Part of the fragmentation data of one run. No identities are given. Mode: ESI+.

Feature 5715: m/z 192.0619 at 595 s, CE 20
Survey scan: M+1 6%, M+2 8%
BEGIN PEAKS
128.0194(100)
168.9403(20)
146.0298(19)
151.0355(18)
167.9635(15)
105.9634(13)
110.0091(13)
149.9529(12)
158.9612(12)
167.9772(11)
113.9643(9)
72.9378(8)
97.8916(8)
80.0951(6)
END PEAKS

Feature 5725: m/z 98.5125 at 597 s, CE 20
BEGIN PEAKS
56.9655(100)
END PEAKS

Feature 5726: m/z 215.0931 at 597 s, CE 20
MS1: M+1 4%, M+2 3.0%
BEGIN PEAKS
158.0270(100)
141.0005(69)
57.0706(6)
159.0307(6)
95.0496(5)
142.0041(4)
149.9404(4)
72.0814(3)
215.0932(3)
131.9299(2)
END PEAKS

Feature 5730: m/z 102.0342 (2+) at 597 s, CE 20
BEGIN PEAKS
56.9655(100)
79.0185(96)
88.0237(69)
67.5106(24)
59.0612(17)
76.5159(16)
90.5265(10)
58.5053(10)
70.0132(9)
99.5315(8)
97.0289(5)
60.9585(4)
170.1109(2)
177.6190(2)
183.3187(2)
88.9778(2)
END PEAKS

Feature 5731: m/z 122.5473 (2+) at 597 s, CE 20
BEGIN PEAKS
100.0247(100)
221.4676(91)
82.0142(40)
118.0350(21)
194.4675(18)
55.1465(17)
101.7113(17)
111.9649(16)
187.4564(16)
78.6742(16)
107.5130(16)
220.8821(15)
102.3619(14)
62.0059(14)
74.0708(13)
END PEAKS

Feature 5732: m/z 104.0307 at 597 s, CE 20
BEGIN PEAKS
58.0659(100)
62.9298(97)
90.0202(30)
60.9584(28)
81.0149(28)
58.9616(14)
80.0165(12)
97.0080(8)
60.0452(8)
END PEAKS

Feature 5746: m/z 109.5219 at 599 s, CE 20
BEGIN PEAKS
87.0046(100)
86.0069(25)
96.0098(18)
95.0123(7)
77.9993(7)
98.0138(3)
77.0016(2)
END PEAKS

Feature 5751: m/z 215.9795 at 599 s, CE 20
BEGIN PEAKS
159.0307(100)
158.0270(68)
142.0040(68)
160.0229(60)
141.0005(49)
142.9963(38)
151.9371(29)
174.9531(13)
133.9264(12)
57.0706(12)
132.8896(12)
95.0496(8)
58.0740(5)
72.0815(5)
150.9002(5)
149.9405(4)
96.0530(4)
131.9302(3)
150.9409(3)
53.0393(3)
73.0848(2)
77.0395(2)
END PEAKS

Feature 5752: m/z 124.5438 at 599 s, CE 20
BEGIN PEAKS
101.0254(100)
119.0358(47)
102.0224(27)
83.0151(19)
100.0249(17)
122.0979(16)
55.9816(13)
END PEAKS

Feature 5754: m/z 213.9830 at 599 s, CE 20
BEGIN PEAKS
158.0271(100)
141.0005(65)
57.0707(6)
149.9404(5)
95.0496(4)
131.9299(4)
72.0815(3)
172.9564(2)
END PEAKS

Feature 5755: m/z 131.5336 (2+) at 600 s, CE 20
BEGIN PEAKS
122.0194(100)
99.0037(39)
150.0144(20)
90.9037(16)
125.9611(14)
97.0079(12)
222.5505(12)
145.0353(11)
222.5372(9)
148.9767(8)
107.9508(5)
149.9405(5)
89.9402(5)
168.7499(4)
80.9933(4)
52.0327(4)
108.9571(4)
78.9977(4)
128.3067(4)
157.4189(4)
106.2455(4)
114.6900(4)
105.0690(4)
80.6303(3)
53.3490(3)
75.4962(3)
191.4233(3)
69.4163(3)
103.2572(3)
END PEAKS

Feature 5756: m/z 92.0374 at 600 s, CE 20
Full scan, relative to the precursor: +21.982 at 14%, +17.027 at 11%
BEGIN PEAKS
52.0190(100)
65.0268(21)
65.0393(14)
66.0217(10)
END PEAKS

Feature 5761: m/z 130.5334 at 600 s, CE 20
BEGIN PEAKS
97.0081(100)
120.0238(39)
78.9977(14)
88.9532(8)
125.0026(4)
102.0133(3)
END PEAKS

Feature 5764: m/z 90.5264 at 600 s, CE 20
BEGIN PEAKS
72.0815(100)
56.9654(90)
87.0046(42)
50.0572(38)
61.9541(36)
84.9149(36)
50.0068(34)
END PEAKS

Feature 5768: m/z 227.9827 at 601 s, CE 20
BEGIN PEAKS
170.0270(100)
71.0497(45)
172.0426(41)
141.0005(36)
186.9562(35)
158.0272(22)
163.9406(16)
181.9507(13)
128.9508(12)
204.9663(12)
196.1185(9)
153.9110(9)
END PEAKS

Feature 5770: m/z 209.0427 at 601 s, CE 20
BEGIN PEAKS
174.0510(100)
165.0458(98)
143.9968(70)
84.9603(59)
125.9864(58)
57.0706(21)
156.0400(9)
162.0071(8)
102.9707(8)
167.0128(7)
146.0198(5)
137.0146(4)
184.9692(4)
177.0555(4)
117.9600(3)
183.0561(3)
120.9813(3)
186.0601(2)
145.0002(2)
147.0353(2)
175.0484(2)
149.0598(2)
END PEAKS

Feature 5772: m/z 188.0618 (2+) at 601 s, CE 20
BEGIN PEAKS
174.0510(100)
57.0707(98)
250.0055(91)
165.0459(74)
231.9951(71)
255.0107(60)
273.0215(39)
163.9403(34)
220.6534(25)
181.9509(22)
220.6664(17)
128.9508(16)
164.9461(15)
146.0196(14)
162.5433(13)
146.9612(13)
185.5583(13)
105.9348(12)
119.9755(11)
88.0221(11)
176.5537(10)
137.0145(10)
213.9845(10)
123.9456(8)
146.9805(8)
140.9511(8)
149.0998(8)
163.9647(8)
55.9350(7)
123.9643(7)
116.9515(7)
57.3291(7)
146.3259(7)
104.9076(7)
148.5223(7)
146.9359(7)
END PEAKS

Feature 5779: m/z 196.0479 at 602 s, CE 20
BEGIN PEAKS
113.9640(100)
131.9743(54)
172.9775(14)
154.9903(13)
57.0707(10)
125.9645(6)
167.0702(5)
136.0475(4)
190.9879(4)
112.9669(3)
154.9668(3)
72.9379(3)
149.9615(3)
131.9514(2)
89.0602(2)
END PEAKS

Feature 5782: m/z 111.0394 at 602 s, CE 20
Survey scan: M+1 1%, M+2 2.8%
BEGIN PEAKS
87.0046(100)
96.0098(18)
97.0099(8)
88.0047(8)
77.9994(6)
END PEAKS

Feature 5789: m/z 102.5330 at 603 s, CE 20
BEGIN PEAKS
79.0185(100)
56.9656(92)
88.0237(73)
70.0132(16)
97.0288(5)
60.9584(3)
74.0607(2)
78.9977(2)
END PEAKS

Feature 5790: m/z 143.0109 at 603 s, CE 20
BEGIN PEAKS
120.0238(100)
118.9677(38)
113.9640(31)
131.9746(19)
72.9377(10)
137.9984(10)
56.9430(9)
119.9878(9)
60.9584(6)
102.0135(6)
127.0181(6)
97.0082(6)
124.9977(4)
139.1484(4)
136.9530(4)
134.1326(4)
50.0220(3)
END PEAKS

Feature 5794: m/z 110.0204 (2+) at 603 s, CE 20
BEGIN PEAKS
87.0046(100)
113.9640(26)
98.5125(18)
96.0098(18)
131.9744(11)
77.9994(6)
86.0069(5)
219.0269(4)
86.5060(4)
END PEAKS

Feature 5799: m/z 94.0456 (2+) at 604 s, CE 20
BEGIN PEAKS
71.0297(100)
80.0350(33)
82.5377(19)
100.0248(4)
62.0245(3)
91.5429(3)
END PEAKS

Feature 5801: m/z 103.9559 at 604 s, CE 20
BEGIN PEAKS
58.0659(100)
62.9298(82)
81.0149(24)
60.9584(22)
90.0202(19)
97.0081(15)
60.0451(10)
78.9977(9)
61.0403(7)
END PEAKS

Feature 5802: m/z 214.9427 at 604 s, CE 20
BEGIN PEAKS
158.0270(100)
141.0004(68)
57.0706(6)
159.0307(5)
95.0496(4)
149.9404(4)
142.0042(3)
72.0814(3)
131.9299(2)
END PEAKS

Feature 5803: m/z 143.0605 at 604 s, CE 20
BEGIN PEAKS
120.0238(100)
118.9676(30)
113.9639(25)
72.9377(13)
131.9741(12)
119.9877(10)
137.9980(7)
60.9584(7)
101.0714(5)
102.0133(5)
90.9480(4)
83.0859(4)
137.9711(4)
56.9428(4)
97.0079(4)
101.9845(4)
83.0272(3)
END PEAKS

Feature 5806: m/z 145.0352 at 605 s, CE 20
BEGIN PEAKS
121.9663(100)
122.0194(10)
103.9559(7)
62.9298(6)
END PEAKS

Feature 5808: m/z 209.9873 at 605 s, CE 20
BEGIN PEAKS
141.0005(100)
174.0513(40)
166.0435(29)
165.0457(25)
84.9602(24)
57.0706(22)
143.9966(21)
175.0492(18)
177.0558(16)
125.9864(15)
145.0001(12)
126.9900(12)
58.0740(12)
185.9967(9)
117.9595(8)
152.8355(8)
95.0497(7)
186.9646(7)
77.0974(6)
176.0477(6)
79.9575(5)
152.8442(5)
126.9837(5)
104.9460(5)
END PEAKS

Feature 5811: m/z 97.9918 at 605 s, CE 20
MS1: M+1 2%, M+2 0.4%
BEGIN PEAKS
56.9655(100)
END PEAKS

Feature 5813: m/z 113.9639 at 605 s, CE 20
BEGIN PEAKS
72.9378(100)
90.9482(37)
113.9639(24)
108.9585(6)
96.0812(6)
71.9409(6)
79.0548(4)
90.0012(3)
69.0705(2)
END PEAKS

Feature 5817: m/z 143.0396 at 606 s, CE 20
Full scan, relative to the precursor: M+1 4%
BEGIN PEAKS
120.0238(100)
113.9639(28)
118.9677(26)
131.9744(14)
137.9983(10)
143.0397(10)
60.9584(8)
119.9881(8)
72.9378(8)
137.0025(5)
97.0080(4)
69.9460(4)
86.0522(4)
END PEAKS

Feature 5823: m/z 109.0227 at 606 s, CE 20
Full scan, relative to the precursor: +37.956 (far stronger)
BEGIN PEAKS
86.0069(100)
85.0073(52)
95.0120(16)
77.0019(7)
53.9987(7)
96.8924(6)
END PEAKS

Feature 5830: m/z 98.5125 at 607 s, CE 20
BEGIN PEAKS
56.9655(100)
END PEAKS

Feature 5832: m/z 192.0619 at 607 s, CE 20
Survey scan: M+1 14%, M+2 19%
BEGIN PEAKS
128.0194(100)
146.0298(22)
105.9635(19)
168.9400(17)
113.9642(15)
110.0090(13)
167.9639(12)
167.9769(12)
80.9482(11)
151.0354(9)
149.9406(9)
119.0496(8)
149.9565(8)
91.9123(8)
62.0534(7)
66.9546(6)
END PEAKS

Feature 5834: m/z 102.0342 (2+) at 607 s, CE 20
BEGIN PEAKS
79.0185(100)
56.9655(91)
88.0237(67)
67.5106(22)
76.5158(15)
90.5264(15)
58.5053(14)
59.0612(14)
70.0132(11)
99.5315(10)
97.0289(6)
60.9585(4)
185.2820(3)
106.8170(2)
138.5739(2)
64.1815(2)
57.3112(2)
141.9997(2)
73.0071(2)
76.4259(2)
53.1123(2)
END PEAKS

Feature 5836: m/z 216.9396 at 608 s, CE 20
BEGIN PEAKS
160.0229(100)
142.9963(59)
151.9370(30)
134.8866(11)
133.9262(10)
174.9531(10)
57.0706(10)
161.0263(7)
159.0306(6)
95.0496(5)
152.8969(4)
143.9997(4)
142.0040(3)
72.0815(3)
53.0394(2)
END PEAKS

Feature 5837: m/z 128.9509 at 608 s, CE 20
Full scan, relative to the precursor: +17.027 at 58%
BEGIN PEAKS
128.9509(100)
122.0195(92)
83.0861(60)
86.9562(41)
END PEAKS

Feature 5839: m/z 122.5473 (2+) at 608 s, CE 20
BEGIN PEAKS
100.0249(100)
221.6241(83)
82.0144(31)
118.0353(25)
93.8668(18)
163.8562(16)
81.5505(16)
51.2976(15)
112.5875(15)
72.4211(14)
203.6472(13)
56.6630(13)
83.6816(13)
158.8859(13)
168.1788(13)
55.8553(13)
END PEAKS

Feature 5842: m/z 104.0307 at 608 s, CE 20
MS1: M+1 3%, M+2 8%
BEGIN PEAKS
58.0659(100)
62.9298(88)
81.0149(29)
60.9584(22)
90.0201(22)
80.0165(12)
97.0080(11)
60.0815(10)
58.9616(8)
92.8702(8)
64.0861(6)
END PEAKS

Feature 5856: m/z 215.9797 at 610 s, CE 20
BEGIN PEAKS
159.0307(100)
158.0271(70)
142.0041(65)
160.0229(54)
141.0005(46)
142.9964(38)
151.9370(21)
57.0706(13)
132.8896(11)
174.9532(9)
133.9264(8)
95.0496(6)
58.0740(6)
72.0815(5)
150.9001(5)
149.9408(4)
96.0529(4)
73.0848(4)
105.0452(3)
53.0393(3)
173.9162(2)
77.0393(2)
END PEAKS

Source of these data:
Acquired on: Thermo Q Exactive HF hybrid Orbitrap
Run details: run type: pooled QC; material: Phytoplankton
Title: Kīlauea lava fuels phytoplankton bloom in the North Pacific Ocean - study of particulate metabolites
